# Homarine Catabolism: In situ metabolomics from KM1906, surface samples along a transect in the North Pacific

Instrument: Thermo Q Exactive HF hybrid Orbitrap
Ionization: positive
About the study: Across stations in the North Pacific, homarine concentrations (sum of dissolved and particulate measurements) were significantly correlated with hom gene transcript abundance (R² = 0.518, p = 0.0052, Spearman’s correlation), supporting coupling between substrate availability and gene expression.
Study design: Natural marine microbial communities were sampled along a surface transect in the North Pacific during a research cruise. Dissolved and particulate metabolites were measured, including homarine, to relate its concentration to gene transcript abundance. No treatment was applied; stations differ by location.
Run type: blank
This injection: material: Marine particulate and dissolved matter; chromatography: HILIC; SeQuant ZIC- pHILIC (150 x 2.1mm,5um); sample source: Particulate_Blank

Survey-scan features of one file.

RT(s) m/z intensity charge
103 208.191 4.8e4 -
103 211.097 4.0e4 -
103 304.248 3.4e4 -
104 95.050 7.0e4 -
104 200.165 3.8e4 -
104 241.180 3.3e4 -
104 258.170 3.0e4 -
105 89.060 1.0e5 -
105 360.202 5.0e4 -
105 221.170 3.7e4 -
105 151.112 3.3e4 -
106 274.201 1.2e5 -
106 211.133 1.1e5 -
106 149.060 1.0e5 -
106 256.175 8.3e4 -
106 229.144 7.1e4 -
106 520.333 6.4e4 -
106 344.207 5.2e4 -
106 330.228 4.5e4 -
106 169.123 4.5e4 -
106 388.233 4.1e4 -
106 123.117 3.9e4 -
106 181.123 3.6e4 -
106 374.218 3.3e4 -
106 430.280 3.2e4 -
106 400.233 3.2e4 -
106 388.269 2.6e4 -
106 99.045 2.6e4 -
107 346.223 1.0e5 -
107 332.207 6.0e4 -
107 209.154 5.1e4 -
107 358.223 4.0e4 -
107 193.123 3.9e4 -
107 328.212 3.7e4 -
107 265.144 3.6e4 -
107 253.144 3.6e4 -
107 416.229 3.2e4 -
107 446.276 3.2e4 -
107 314.197 3.2e4 -
107 201.112 3.1e4 -
